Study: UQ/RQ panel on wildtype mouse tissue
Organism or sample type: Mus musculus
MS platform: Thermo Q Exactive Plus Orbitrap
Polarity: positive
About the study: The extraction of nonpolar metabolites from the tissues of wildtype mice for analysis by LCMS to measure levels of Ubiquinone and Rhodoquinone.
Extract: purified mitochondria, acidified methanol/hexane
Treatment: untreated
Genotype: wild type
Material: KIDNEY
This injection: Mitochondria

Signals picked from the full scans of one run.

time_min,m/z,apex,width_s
7.02,736.541,5.5e4,67
7.03,911.691,1.1e5,15
7.03,983.811,1.0e5,18
7.03,952.844,8.0e4,15
7.03,633.452,3.9e4,29
7.04,953.824,6.3e4,15
7.06,955.761,5.2e4,18
7.06,930.752,4.5e4,6
7.07,852.714,5.5e4,26
7.08,912.695,7.5e4,7
7.08,781.739,5.9e4,10
7.08,943.766,5.4e4,9
7.08,873.731,5.3e4,2
7.08,886.694,4.7e4,4
7.10,878.727,1.3e5,23
7.10,851.705,8.5e4,20
7.10,801.706,5.5e4,9
7.10,812.644,4.3e4,20
7.10,989.706,4.1e4,15
7.12,945.775,6.9e4,10
7.12,825.697,4.0e4,14
7.14,899.748,8.6e4,4
7.14,873.752,4.1e4,4
7.14,891.701,4.1e4,3
7.18,914.831,1.5e5,11
7.18,697.656,5.4e4,105
7.18,987.763,4.2e4,11
7.19,912.723,1.1e5,14
7.19,687.440,7.4e4,32
7.20,635.461,4.0e4,96
7.20,930.759,3.8e4,10
7.21,961.746,1.4e5,10
7.22,951.712,6.8e4,10
7.22,872.755,6.6e4,11
7.22,952.693,4.3e4,6
7.23,846.294,6.8e4,7
7.23,953.701,5.0e4,10
7.24,626.662,6.0e4,29
7.30,843.709,1.1e5,8
7.30,917.694,4.6e4,22
7.31,857.700,1.8e5,8
7.31,836.772,7.9e4,9
7.31,927.729,6.0e4,6
7.34,872.764,6.2e4,13
7.34,726.459,5.7e4,27
7.34,794.501,4.6e4,27
7.36,639.613,3.8e4,92
7.42,991.742,6.8e4,10
7.44,965.726,1.4e5,20
7.44,992.741,8.7e4,17
7.44,621.432,4.1e4,37
7.44,914.736,3.9e4,7
7.45,678.479,9.8e4,237
7.45,954.867,5.1e4,7
7.46,600.470,4.2e4,66
7.48,954.838,4.2e4,11
7.49,907.399,5.9e4,7
7.49,908.071,5.1e4,3
7.49,629.561,3.9e4,7
7.50,914.750,5.5e4,9
7.50,955.839,4.5e4,12
7.51,885.786,1.1e5,10
7.51,601.525,9.0e4,10
7.51,908.150,6.1e4,10
7.51,677.469,5.2e4,13
7.51,907.481,5.1e4,7
7.51,672.527,4.2e4,77
7.51,968.716,3.8e4,23
7.51,752.511,3.8e4,10
7.52,966.732,1.1e5,25
7.52,610.575,4.0e4,65
7.52,942.779,3.8e4,6
7.53,886.804,4.2e4,6
7.54,881.473,5.1e4,8
7.55,881.399,6.4e4,14
7.55,810.580,4.0e4,9
7.56,605.546,9.8e4,11
7.57,652.451,5.5e4,17
7.57,651.452,5.0e4,18
7.58,882.037,4.3e4,9
7.59,882.116,5.4e4,9
7.63,942.720,3.8e4,6
7.64,939.721,1.3e5,22
7.64,914.722,4.6e4,3
7.64,600.470,4.2e4,131
7.65,915.785,5.6e4,5
7.68,941.714,7.9e4,18
7.68,915.770,5.7e4,6
7.68,875.765,5.0e4,6
7.71,874.755,1.0e5,4
7.71,867.702,5.0e4,13
7.71,848.780,4.0e4,33
7.71,931.765,3.8e4,9
7.73,913.712,8.1e4,22
7.74,991.723,4.0e4,14
7.76,904.820,7.9e4,6
7.76,914.712,5.0e4,9
7.77,957.270,1.0e5,12
7.77,875.775,3.8e4,5
7.79,874.794,7.8e4,33
7.80,878.804,9.4e4,6
7.80,958.271,9.2e4,13
7.80,947.805,7.2e4,14
7.80,931.187,6.2e4,13
7.80,829.739,4.4e4,17
7.81,948.283,1.8e5,13
7.81,919.714,7.3e4,131
7.83,893.706,9.2e4,131
7.83,701.409,9.0e4,137
7.84,920.713,4.7e4,109
7.88,989.777,4.4e4,13
7.89,913.737,1.3e5,19
7.89,900.773,6.3e4,3
7.89,867.695,5.9e4,35
7.89,904.726,4.8e4,13
7.90,916.841,1.2e5,13
7.90,963.763,8.4e4,17
7.90,917.856,6.8e4,12
7.92,890.821,1.4e5,13
7.93,891.836,8.4e4,12
7.98,953.730,5.1e4,26
8.01,947.759,3.9e4,2
8.01,965.724,3.9e4,9
8.02,903.751,6.9e4,17
8.03,886.731,8.5e4,13
8.04,877.732,7.7e4,5
8.04,900.789,5.5e4,3
8.04,833.581,3.9e4,30
8.04,885.728,1.3e5,14
8.04,910.787,3.8e4,2
8.04,864.809,4.5e4,14
8.05,870.757,1.5e5,13
8.05,947.742,3.9e4,2
8.06,877.703,7.3e4,5
8.09,900.797,5.3e4,7
8.11,927.736,6.1e4,14
8.12,901.725,3.9e4,2
8.13,878.711,4.3e4,10
8.13,900.787,5.5e4,2
8.13,954.765,4.9e4,3
8.16,911.763,1.4e5,1
8.16,904.829,6.1e4,2
8.17,817.606,4.9e4,18
8.18,911.782,1.5e5,2
8.19,817.470,4.0e4,39
8.19,956.881,7.0e4,12
8.20,905.768,1.1e5,1
8.21,870.723,6.4e4,15
8.21,885.712,5.4e4,2
8.21,955.780,4.4e4,4
8.22,913.734,5.9e4,3
8.22,771.616,3.9e4,22
8.23,906.773,6.3e4,2
8.24,987.841,4.4e4,13
8.24,885.715,4.3e4,1
8.25,993.754,5.5e4,15
8.25,954.780,9.5e4,15
8.25,901.725,4.7e4,8
8.26,938.820,9.1e4,14
8.27,906.838,1.2e5,3
8.27,877.730,5.4e4,1
8.27,631.564,4.0e4,18
8.27,885.696,3.8e4,1
8.28,939.732,5.5e4,4
8.28,913.733,5.3e4,5
8.28,955.773,4.1e4,8
8.28,900.784,5.2e4,7
8.29,605.425,4.1e4,3
8.32,885.764,4.1e4,1
8.33,909.266,5.6e4,8
8.33,625.395,4.1e4,122
8.34,979.787,7.1e4,22
8.34,994.761,6.9e4,20
8.34,929.768,6.8e4,21
8.35,679.482,7.0e4,24
8.35,913.757,4.2e4,1
8.36,995.757,4.8e4,20
8.37,605.549,7.1e4,16
8.37,872.745,5.0e4,3
8.37,967.743,1.1e5,19
8.38,621.435,4.5e4,63
8.40,902.832,4.2e4,2
8.40,913.737,4.8e4,5
8.40,922.312,5.7e4,11
8.41,872.738,4.5e4,6
8.41,920.312,6.8e4,10
8.41,921.316,6.4e4,10
8.45,817.599,4.1e4,2
8.45,879.753,1.4e5,5
8.45,903.735,7.7e4,88
8.47,878.831,1.9e5,13
8.49,902.754,5.3e4,4
8.49,886.802,4.6e4,12
8.51,913.720,5.1e4,4
8.51,872.737,4.5e4,10
8.54,941.732,6.0e4,17
8.56,810.603,4.5e4,60
8.57,937.754,4.5e4,6
8.60,817.609,5.3e4,10
8.60,913.719,5.2e4,8
8.62,953.762,4.7e4,8
8.64,940.740,4.1e4,20
8.65,905.768,9.4e4,6
8.65,818.618,3.9e4,19
8.66,906.769,4.6e4,1
8.66,872.737,4.4e4,7
8.67,817.472,3.8e4,38
8.73,904.832,5.2e4,8
8.74,885.811,4.1e4,1
8.76,949.812,6.0e4,3
8.76,817.613,5.3e4,48
8.77,911.780,5.9e4,2
8.77,950.833,4.4e4,18
8.81,949.827,6.4e4,15
8.82,941.766,5.7e4,19
8.82,965.791,4.5e4,21
8.82,912.715,4.4e4,10
8.82,872.737,4.2e4,12
8.85,939.769,1.3e5,23
8.86,924.783,1.4e5,24
8.87,937.718,4.9e4,23
8.88,817.608,4.7e4,3
8.91,906.751,5.8e4,62
8.93,885.675,3.8e4,1
8.96,941.765,3.9e4,1
9.00,833.581,4.5e4,54
9.02,872.741,3.9e4,7
9.03,940.765,5.5e4,6
9.03,911.711,6.7e4,5
9.04,913.726,6.5e4,48
9.06,911.729,5.2e4,2
9.10,833.582,4.9e4,14
9.10,911.730,5.6e4,1
9.12,911.711,5.9e4,3
9.14,940.754,4.3e4,9
9.16,910.791,5.5e4,1
9.17,900.760,4.1e4,1
9.19,910.805,5.3e4,12
9.22,989.860,4.6e4,16
9.23,900.773,4.0e4,3
9.24,939.766,5.2e4,3
9.24,979.830,8.8e4,28
9.25,883.781,5.4e4,3
9.27,964.845,8.8e4,24
9.27,980.838,6.4e4,28
9.29,834.588,4.1e4,57
9.29,817.473,4.0e4,8
9.31,911.709,7.3e4,10
9.32,963.840,1.4e5,24
9.33,833.579,4.1e4,4
9.33,911.707,7.5e4,2
9.35,939.840,6.8e4,1
9.36,833.593,4.0e4,2
9.38,885.684,4.4e4,40
9.38,911.723,6.7e4,9
9.38,817.474,3.8e4,8
9.38,883.779,4.9e4,11
9.38,955.800,7.2e4,24
9.38,933.887,4.4e4,10
9.39,726.461,5.5e4,125
9.40,621.435,3.8e4,29
9.40,817.484,3.8e4,2
9.40,911.705,6.4e4,3
9.41,833.581,4.4e4,5
9.41,870.717,5.2e4,77
9.42,939.812,7.1e4,15
9.42,932.877,6.4e4,18
9.42,910.805,4.0e4,4
9.42,986.270,1.0e5,17
9.46,987.262,5.4e4,15
9.49,833.591,4.8e4,5
9.51,817.475,3.8e4,7
9.53,883.778,4.0e4,10
9.56,867.689,5.5e4,77
9.56,817.611,5.2e4,13
9.59,913.733,5.0e4,9
9.65,911.797,9.2e4,10
9.66,817.614,5.1e4,2
9.66,909.773,5.1e4,1
9.67,939.730,5.1e4,1
9.70,927.778,1.4e5,10
9.70,920.716,4.4e4,17
9.70,911.822,1.5e5,1
9.70,879.746,1.4e5,69
9.70,816.491,8.2e4,1
9.70,817.476,6.3e4,4
9.70,817.609,5.8e4,3
9.70,883.776,5.6e4,2
9.70,905.756,1.1e5,61
9.70,897.438,6.1e4,1
9.70,832.590,1.2e5,2
9.70,876.813,7.2e4,2
9.70,874.795,6.5e4,4
9.70,900.797,5.8e4,2
9.70,679.484,4.2e4,4
9.71,815.538,9.9e4,1
9.71,859.444,1.6e5,2
9.71,797.484,1.5e5,2
9.71,889.543,1.2e5,2
9.71,800.989,7.3e4,2
9.71,795.015,6.3e4,2
9.71,801.476,6.1e4,2
9.71,808.035,6.0e4,1
9.71,829.939,6.0e4,1
9.71,902.807,5.9e4,4
9.71,784.983,3.9e4,2
9.71,867.445,1.6e5,4
9.71,845.440,1.4e5,3
9.71,805.574,9.1e4,1
9.71,779.984,8.8e4,1
9.71,883.464,8.2e4,1
9.71,647.507,7.8e4,2
9.71,896.745,7.5e4,2
9.71,834.452,7.0e4,1
9.71,808.976,6.7e4,1
9.71,769.568,6.6e4,2
9.71,772.825,5.3e4,1
9.71,812.927,4.8e4,1
9.71,816.027,4.6e4,1
9.71,891.525,4.2e4,1
9.71,614.746,4.1e4,1
9.71,809.455,4.0e4,2
9.71,944.358,3.9e4,1
9.71,853.974,3.8e4,2
9.71,863.504,1.3e5,3
9.71,833.433,8.9e4,2
9.71,826.429,8.4e4,2
9.71,842.471,7.3e4,2
9.71,815.683,6.7e4,1
9.71,927.515,6.0e4,2
9.71,994.361,5.8e4,2
9.71,840.529,5.5e4,1
9.71,809.990,5.2e4,2
9.71,929.389,4.8e4,2
9.71,937.526,4.6e4,2
9.71,859.988,4.6e4,3
9.71,610.740,3.9e4,2
9.72,977.357,8.3e4,2
9.72,832.460,5.9e4,2
9.72,898.433,4.8e4,2
9.72,988.363,4.5e4,1
9.72,814.645,1.5e5,1
9.72,862.492,8.1e4,4
9.72,793.470,7.3e4,2
9.72,604.363,7.0e4,2
9.72,948.543,5.7e4,1
9.72,854.455,5.3e4,1
9.72,843.488,4.5e4,1
9.72,924.477,4.1e4,2
9.72,633.328,4.0e4,2
9.72,969.362,9.9e4,2
9.72,614.368,9.1e4,3
9.72,864.505,8.5e4,2
9.72,797.992,8.0e4,5
9.72,935.410,7.9e4,1
9.72,605.868,7.4e4,3
9.72,779.544,7.1e4,2
9.72,821.933,6.0e4,3
9.72,613.866,5.9e4,3
9.72,865.445,5.5e4,1
9.72,855.988,5.3e4,3
9.72,824.940,5.0e4,2
9.72,968.342,4.5e4,2
9.72,857.982,4.1e4,2
9.72,795.420,1.2e5,3
9.72,825.450,1.1e5,3
9.72,825.938,9.3e4,3
9.72,605.356,8.8e4,1
9.72,698.405,6.6e4,4
9.72,834.466,5.9e4,2
9.72,996.365,4.0e4,1
9.73,663.338,9.2e4,3
9.73,917.441,8.6e4,2
9.73,946.527,6.1e4,1
9.73,959.390,5.2e4,2
9.73,924.778,5.0e4,2
9.73,872.473,4.7e4,2
9.73,751.390,4.4e4,4
9.73,707.366,6.1e4,2
9.73,856.454,6.1e4,1
9.73,924.758,5.0e4,1
9.73,982.288,4.0e4,1
9.73,960.369,4.2e4,2
9.73,870.715,4.1e4,2
9.73,619.310,1.2e5,2
9.73,909.527,8.4e4,1
9.73,795.549,7.4e4,2
9.73,832.435,5.8e4,1
9.73,839.632,4.3e4,2
9.74,884.452,8.7e4,2
9.74,647.491,7.3e4,2
9.74,826.455,6.6e4,2
9.74,816.534,6.6e4,1
9.74,947.553,6.3e4,1
9.74,899.764,5.8e4,2
9.74,842.970,5.8e4,2
9.74,871.732,4.5e4,2
9.74,820.956,4.3e4,2
9.74,845.979,4.1e4,2
9.74,895.473,6.4e4,2
